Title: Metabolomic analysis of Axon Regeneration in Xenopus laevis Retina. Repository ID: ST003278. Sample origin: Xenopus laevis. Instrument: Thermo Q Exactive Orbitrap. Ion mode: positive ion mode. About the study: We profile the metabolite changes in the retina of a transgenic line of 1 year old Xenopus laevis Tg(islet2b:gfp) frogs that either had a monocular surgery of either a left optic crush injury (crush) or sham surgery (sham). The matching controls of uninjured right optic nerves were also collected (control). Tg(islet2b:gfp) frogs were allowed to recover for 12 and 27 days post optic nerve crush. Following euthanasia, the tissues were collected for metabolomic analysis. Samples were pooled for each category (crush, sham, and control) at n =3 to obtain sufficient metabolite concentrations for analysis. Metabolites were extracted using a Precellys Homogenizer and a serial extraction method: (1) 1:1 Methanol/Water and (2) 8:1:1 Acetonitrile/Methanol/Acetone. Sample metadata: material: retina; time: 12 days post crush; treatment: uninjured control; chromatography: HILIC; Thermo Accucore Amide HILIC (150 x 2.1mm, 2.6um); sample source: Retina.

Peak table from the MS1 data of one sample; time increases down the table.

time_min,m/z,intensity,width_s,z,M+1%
2.23,346.310,1.6e6,4,1,22
2.23,141.139,1.5e6,3,-,-
2.23,105.111,1.4e6,4,-,-
2.23,160.133,1.4e6,3,-,-
2.23,228.268,1.4e6,3,1,14
2.23,195.123,1.4e6,3,-,-
2.23,203.175,1.3e6,3,-,-
2.23,349.183,1.3e6,4,1,15
2.23,342.336,1.3e6,3,-,-
2.23,144.982,1.2e6,3,-,-
2.23,212.149,1.2e6,3,-,-
2.23,147.121,1.2e6,3,-,-
2.23,301.075,1.2e6,4,-,-
2.23,326.378,1.1e6,3,1,20
2.23,532.383,1.0e6,6,1,31
2.23,139.123,1.0e6,3,-,-
2.23,119.118,1.0e6,3,-,-
2.23,220.090,9.7e5,3,1,12
2.23,314.305,9.5e5,3,-,-
2.23,620.436,9.4e5,6,-,-
2.23,208.118,9.3e5,3,-,-
2.23,318.279,9.3e5,3,1,24
2.23,251.185,9.1e5,3,-,-
2.23,488.357,8.9e5,4,1,25
2.23,576.410,8.7e5,7,1,38
2.23,371.092,8.4e5,4,1,22
2.23,331.209,8.4e5,4,-,-
2.23,566.344,8.4e5,6,-,-
2.23,116.107,8.3e5,3,-,-
2.23,393.209,8.1e5,4,-,-
2.23,365.157,7.9e5,4,-,-
2.23,240.180,7.8e5,3,-,-
2.23,215.125,7.7e5,6,-,-
2.23,610.371,7.5e5,7,1,32
2.23,414.336,7.4e5,3,1,30
2.23,340.321,7.4e5,4,-,-
2.23,321.131,7.3e5,3,-,-
2.23,277.105,7.2e5,3,-,-
2.23,368.352,7.2e5,3,-,-
2.23,313.321,7.1e5,4,1,25
2.23,239.149,7.0e5,3,-,-
2.23,522.318,6.9e5,6,-,-
2.23,270.279,6.7e5,4,-,-
2.23,127.123,6.6e5,3,-,-
2.23,132.003,6.6e5,4,-,-
2.23,173.078,6.6e5,5,-,-
2.23,268.211,6.6e5,4,-,-
2.23,139.050,6.5e5,3,-,-
2.23,312.289,6.4e5,3,-,-
2.23,348.326,6.4e5,3,1,25
2.23,409.183,6.4e5,4,-,-
2.23,654.397,6.2e5,6,1,33
2.23,296.294,6.2e5,3,-,-
2.23,444.331,6.2e5,4,1,28
2.23,182.190,6.1e5,4,-,-
2.23,483.165,6.1e5,7,1,34
2.23,478.292,6.0e5,4,-,-
2.23,285.290,6.0e5,3,1,17
2.23,196.206,5.9e5,4,-,-
2.23,277.077,5.9e5,3,-,-
2.23,271.274,5.8e5,3,1,21
2.23,299.305,5.8e5,4,-,-
2.23,429.372,5.8e5,6,1,28
2.23,308.243,5.8e5,3,-,-
2.23,460.268,5.6e5,6,1,28
2.23,387.087,5.5e5,4,-,-
2.23,342.101,5.3e5,4,-,-
2.23,195.149,5.3e5,3,-,-
2.23,493.313,5.2e5,4,1,37
2.23,233.078,5.2e5,3,-,-
2.23,146.019,5.2e5,3,-,-
2.23,146.980,5.1e5,3,-,-
2.23,366.292,5.0e5,4,1,27
2.23,130.159,5.0e5,3,-,-
2.23,242.284,5.0e5,4,-,-
2.23,557.178,4.8e5,6,-,-
2.23,453.209,4.8e5,4,-,-
2.23,123.055,4.8e5,6,-,-
2.23,328.232,4.7e5,4,-,-
2.23,193.181,4.7e5,3,-,-
2.23,553.313,4.7e5,4,-,-
2.23,698.423,4.7e5,7,1,37
2.23,111.092,4.6e5,4,-,-
2.23,437.235,4.6e5,4,-,-
2.23,313.198,4.6e5,3,-,-
2.23,258.279,4.5e5,3,-,-
2.23,153.139,4.5e5,3,-,-
2.23,393.286,4.4e5,3,-,-
2.23,150.128,4.4e5,4,-,-
2.23,188.164,4.4e5,5,-,-
2.23,148.097,4.3e5,3,-,-
2.23,285.328,4.2e5,4,-,-
2.23,338.260,4.1e5,3,-,-
2.23,202.180,4.1e5,3,-,-
2.23,631.300,4.0e5,4,1,27
2.23,449.287,4.0e5,3,-,-
2.23,90.977,4.0e5,3,-,-
2.23,129.139,4.0e5,3,-,-
2.23,173.107,4.0e5,5,-,-
2.23,114.128,3.9e5,4,-,-
2.23,368.425,3.9e5,3,-,-
2.23,421.316,3.9e5,6,-,-
2.23,405.053,3.9e5,4,1,31
2.23,587.274,3.9e5,4,-,-
2.23,675.326,3.8e5,4,-,-
2.23,312.362,3.7e5,3,-,-
2.23,330.315,3.7e5,4,-,-
2.23,497.235,3.6e5,4,-,-
2.23,190.086,3.6e5,3,-,-
2.23,483.248,3.6e5,4,-,-
2.23,91.055,3.6e5,4,-,-
2.23,527.274,3.6e5,4,-,-
2.23,537.339,3.6e5,4,-,-
2.23,278.067,3.5e5,5,-,-
2.23,206.102,3.4e5,9,-,-
2.23,121.975,3.4e5,4,-,-
2.23,374.341,3.4e5,4,-,-
2.23,597.339,3.3e5,4,1,61
2.23,270.315,3.3e5,3,-,-
2.23,330.227,3.3e5,4,-,-
2.23,174.149,3.2e5,5,-,-
2.23,641.365,3.2e5,4,-,-
2.23,433.283,3.1e5,6,-,-
2.23,272.294,3.1e5,3,-,-
2.23,296.243,3.1e5,3,-,-
2.23,302.284,3.0e5,6,-,-
2.23,172.169,2.9e5,5,-,-
2.23,141.102,2.9e5,7,-,-
2.23,136.062,2.9e5,3,-,-
2.23,158.154,2.8e5,5,-,-
2.23,438.378,2.8e5,4,-,-
2.23,394.352,2.8e5,6,-,-
2.23,509.287,2.7e5,4,-,-
2.23,400.305,2.7e5,4,-,-
2.23,495.090,2.7e5,7,1,42
2.23,391.193,2.7e5,3,-,-
2.23,742.449,2.7e5,6,-,-
2.23,481.261,2.7e5,4,-,-
2.23,571.300,2.6e5,4,-,-
2.23,326.253,2.6e5,4,-,-
2.23,543.248,2.6e5,4,-,-
2.23,228.232,2.6e5,3,-,-
2.23,511.085,2.6e5,4,-,-
2.23,719.352,2.5e5,4,-,-
2.23,526.431,2.5e5,4,-,-
2.23,685.391,2.5e5,4,-,-
2.23,370.367,2.4e5,6,-,-
2.23,252.144,2.4e5,3,-,-
2.23,71.082,2.4e5,4,-,-
2.23,159.113,2.3e5,4,-,-
2.23,581.365,2.3e5,4,-,-
2.23,482.404,2.3e5,4,-,-
2.23,182.055,2.2e5,7,-,-
2.23,250.201,2.2e5,4,-,-
2.23,568.341,2.2e5,7,-,-
2.23,786.475,2.2e5,12,-,-
2.23,424.363,2.1e5,4,-,-
2.23,244.190,2.1e5,3,-,-
2.23,122.097,2.1e5,5,-,-
2.23,222.170,2.1e5,6,-,-
2.23,541.261,2.1e5,4,-,-
2.23,255.156,2.1e5,7,-,-
2.23,347.130,2.0e5,5,-,-
2.23,524.315,2.0e5,4,-,-
2.23,224.185,2.0e5,6,-,-
2.23,536.364,1.9e5,4,-,-
2.23,299.121,1.9e5,4,-,-
2.23,468.389,1.9e5,6,-,-
2.23,403.193,1.9e5,4,-,-
2.23,240.967,1.9e5,5,-,-
2.23,709.491,1.8e5,4,-,-
2.23,454.373,1.8e5,4,-,-
2.31,116.107,2.0e6,4,-,-
2.31,220.090,2.0e6,4,-,-
2.31,371.092,2.0e6,4,1,20
2.31,87.092,1.9e6,4,-,-
2.31,522.318,1.9e6,4,1,30
2.31,520.332,1.9e6,6,1,23
2.31,100.112,1.8e6,4,-,-
2.31,444.331,1.8e6,4,1,24
2.31,123.079,1.7e6,4,-,-
2.31,139.123,1.7e6,4,-,-
2.31,313.321,1.7e6,4,1,22
2.31,348.326,1.7e6,4,1,22
2.31,331.208,1.7e6,4,-,-
2.31,195.123,1.7e6,4,-,-
2.31,414.336,1.7e6,4,1,24
2.31,654.397,1.6e6,6,1,36
2.31,409.183,1.6e6,4,-,-
2.31,664.462,1.6e6,6,-,-
2.31,453.209,1.6e6,4,-,-
2.31,388.393,1.6e6,4,-,-
2.31,478.292,1.6e6,4,1,23
2.31,312.289,1.6e6,4,-,-
2.31,271.274,1.5e6,4,-,-
2.31,268.211,1.5e6,4,-,-
2.31,270.279,1.5e6,4,-,-
2.31,208.118,1.5e6,4,-,-
2.31,483.165,1.5e6,4,1,36
2.31,553.313,1.5e6,4,1,24
2.31,429.372,1.5e6,4,1,18
2.31,296.294,1.5e6,4,-,-
2.31,285.290,1.5e6,4,-,-
2.31,132.003,1.5e6,4,-,-
2.31,308.243,1.5e6,4,-,-
2.31,240.180,1.4e6,4,-,-
2.31,119.118,1.4e6,4,-,-
2.31,277.105,1.4e6,4,-,-
2.31,321.130,1.4e6,4,-,-
2.31,698.423,1.4e6,4,1,42
2.31,368.352,1.4e6,4,-,-
2.31,527.274,1.4e6,4,-,-
2.31,102.128,1.4e6,4,-,-
2.31,366.292,1.4e6,4,-,-
2.31,587.274,1.4e6,5,1,21
2.31,251.185,1.3e6,4,-,-
2.31,239.148,1.3e6,4,-,-
2.31,631.300,1.3e6,4,-,-
2.31,301.075,1.3e6,4,-,-
2.31,493.313,1.3e6,4,1,32
2.31,342.101,1.3e6,5,1,30
2.31,340.321,1.2e6,4,1,23
2.31,196.206,1.2e6,4,1,23
2.31,368.424,1.2e6,4,1,26
2.31,299.305,1.2e6,4,1,29
2.31,597.339,1.2e6,4,-,-
2.31,328.232,1.2e6,4,1,22
2.31,641.365,1.2e6,4,-,-
2.31,127.123,1.2e6,4,-,-
2.31,277.077,1.2e6,4,-,-
2.31,111.092,1.2e6,4,-,-
2.31,258.279,1.1e6,4,-,-
2.31,387.086,1.1e6,4,1,35
2.31,182.190,1.1e6,4,-,-
2.31,374.341,1.1e6,4,1,23
2.31,608.384,1.1e6,6,-,-
2.31,557.179,1.1e6,4,1,43
2.31,242.284,1.1e6,4,-,-
2.31,537.339,1.1e6,4,1,41
2.31,130.159,1.0e6,4,-,-
2.31,437.235,1.0e6,4,1,36
2.31,91.055,1.0e6,4,-,-
2.31,497.235,1.0e6,4,-,-
2.31,685.391,9.9e5,4,1,32
2.31,393.285,9.9e5,4,-,-
2.31,215.125,9.9e5,4,-,-
2.31,338.260,9.9e5,4,-,-
2.31,495.090,9.9e5,4,-,-
2.31,449.287,9.7e5,4,-,-
2.31,153.138,9.7e5,4,-,-
2.31,708.488,9.3e5,6,1,39
2.31,460.268,9.2e5,4,-,-
2.31,742.449,9.2e5,4,1,46
2.31,106.065,9.2e5,6,-,-
2.31,330.315,9.1e5,4,-,-
2.31,114.128,9.1e5,4,-,-
2.31,146.980,9.0e5,5,-,-
2.31,511.085,8.9e5,4,-,-
2.31,302.284,8.9e5,4,-,-
2.31,174.149,8.7e5,4,-,-
2.31,675.326,8.7e5,4,-,-
2.31,421.316,8.6e5,4,-,-
2.31,139.050,8.5e5,4,-,-
2.31,571.300,8.4e5,4,-,-
2.31,405.053,8.4e5,4,-,-
2.31,483.248,8.3e5,4,-,-
2.31,526.430,8.2e5,4,-,-
2.31,195.149,8.1e5,4,-,-
2.31,193.181,8.1e5,5,-,-
2.31,296.243,7.8e5,4,-,-
2.31,119.086,7.8e5,4,-,-
2.31,121.974,7.7e5,4,-,-
2.31,97.076,7.7e5,4,-,-
2.31,270.315,7.7e5,4,-,-
2.31,481.261,7.6e5,4,-,-
2.31,190.086,7.6e5,5,-,-
2.31,652.410,7.6e5,6,1,35
2.31,228.232,7.5e5,4,-,-
2.31,129.139,7.4e5,4,-,-
2.31,188.164,7.3e5,5,-,-
2.31,581.365,7.3e5,4,-,-
2.31,322.135,7.3e5,5,-,-
2.31,389.396,7.3e5,4,-,-
2.31,148.097,7.2e5,4,-,-
2.31,313.198,7.1e5,5,-,-
2.31,102.055,7.1e5,4,-,-
2.31,625.391,7.1e5,4,-,-
2.31,370.367,7.0e5,4,-,-
2.31,541.261,7.0e5,4,-,-
2.31,543.248,7.0e5,5,-,-
2.31,334.286,7.0e5,5,-,-
2.31,123.055,6.9e5,4,-,-
2.31,244.190,6.8e5,4,-,-
2.31,233.078,6.8e5,5,-,-
2.31,121.016,6.8e5,4,-,-
2.31,312.362,6.7e5,5,-,-
2.31,482.404,6.7e5,4,-,-
2.31,356.315,6.5e5,6,-,-
2.31,328.320,6.5e5,7,-,-
2.31,90.977,6.5e5,5,-,-
2.31,254.284,6.4e5,6,-,-
2.31,173.107,6.4e5,5,-,-
2.31,719.353,6.4e5,4,-,-
2.31,173.078,6.4e5,4,-,-
2.31,372.258,6.3e5,6,-,-
2.31,150.128,6.3e5,5,-,-
2.31,394.352,6.1e5,4,-,-
2.31,509.287,6.1e5,4,-,-
2.31,278.067,6.1e5,6,-,-
2.31,400.305,5.9e5,4,-,-
2.31,752.514,5.9e5,4,1,47
2.31,424.363,5.8e5,4,-,-
2.31,438.378,5.8e5,4,-,-
2.31,696.437,5.8e5,4,-,-
2.31,458.144,5.7e5,6,-,-
2.31,71.082,5.7e5,4,-,-
2.31,295.088,5.7e5,7,-,-
2.31,122.097,5.6e5,5,-,-
2.31,101.108,5.6e5,5,-,-
2.31,202.180,5.5e5,5,-,-
2.31,468.389,5.5e5,4,-,-
2.31,280.190,5.5e5,5,-,-
2.31,434.266,5.4e5,5,-,-
2.31,326.253,5.4e5,4,-,-
2.31,158.154,5.3e5,4,-,-
2.31,172.169,5.3e5,4,-,-
2.31,144.138,5.3e5,6,-,-
2.31,479.095,5.2e5,4,-,-
2.31,525.287,5.2e5,4,-,-
2.31,786.475,5.2e5,6,1,53
2.31,430.243,5.2e5,4,-,-
2.31,322.295,5.2e5,5,-,-
2.31,82.053,5.1e5,4,-,-
2.31,472.362,5.1e5,7,-,-
2.31,155.118,5.0e5,4,-,-
2.31,429.318,5.0e5,6,-,-
2.31,585.288,5.0e5,4,-,-
2.31,299.121,5.0e5,4,-,-
2.31,570.457,5.0e5,4,-,-
2.31,136.062,5.0e5,5,-,-
2.31,179.063,5.0e5,6,-,-
2.31,230.247,5.0e5,4,-,-
2.31,487.359,4.9e5,4,-,-
2.31,432.237,4.9e5,6,-,-
2.31,347.130,4.8e5,4,-,-
2.31,729.417,4.7e5,8,-,-
2.31,368.289,4.7e5,4,-,-
2.31,115.123,4.7e5,4,-,-
2.31,90.092,4.6e5,4,-,-
2.31,272.294,4.6e5,7,-,-
2.31,512.415,4.6e5,4,-,-
2.31,615.326,4.6e5,4,-,-
2.31,391.193,4.6e5,5,-,-
2.31,250.201,4.5e5,4,-,-
2.31,197.128,4.4e5,5,-,-
2.31,590.425,4.4e5,4,-,-
2.31,569.313,4.4e5,4,-,-
2.31,252.144,4.3e5,5,-,-
2.31,380.336,4.3e5,4,-,-
2.31,186.185,4.3e5,8,-,-
2.31,440.357,4.1e5,5,-,-
2.31,556.441,4.1e5,4,-,-
2.31,97.040,4.0e5,4,-,-
2.31,405.261,4.0e5,6,-,-
2.31,546.399,4.0e5,6,-,-
2.31,659.352,4.0e5,4,-,-
2.31,703.378,4.0e5,5,-,-
2.31,378.197,3.9e5,6,-,-
2.31,440.409,3.9e5,8,-,-
2.31,462.349,3.9e5,5,-,-
2.31,276.268,3.9e5,4,-,-
2.31,407.049,3.8e5,6,-,-
2.31,255.156,3.8e5,5,-,-
2.31,336.310,3.8e5,8,-,-
2.31,193.133,3.8e5,4,-,-
2.31,336.274,3.8e5,5,-,-
2.31,340.258,3.8e5,4,-,-
2.31,614.483,3.8e5,4,-,-
2.31,219.095,3.7e5,13,-,-
2.31,358.258,3.7e5,4,-,-
2.31,396.331,3.7e5,4,-,-
2.31,465.260,3.7e5,6,-,-
2.31,428.336,3.7e5,4,-,-
2.31,415.302,3.6e5,5,-,-
2.31,410.347,3.6e5,4,-,-
2.31,141.102,3.5e5,5,-,-
2.31,484.383,3.5e5,5,-,-
2.31,441.176,3.5e5,5,-,-
2.31,91.054,3.5e5,4,-,-
2.31,340.393,3.4e5,4,-,-
2.31,156.042,3.4e5,5,-,-
2.31,600.467,3.4e5,4,-,-
2.31,222.170,3.4e5,4,-,-
2.31,317.049,3.3e5,7,-,-
2.31,159.113,3.3e5,5,-,-
2.31,403.193,3.2e5,4,-,-
2.31,602.236,3.2e5,5,-,-
2.31,796.539,3.2e5,6,-,-
2.31,449.348,3.2e5,4,-,-
2.31,462.241,3.2e5,4,-,-
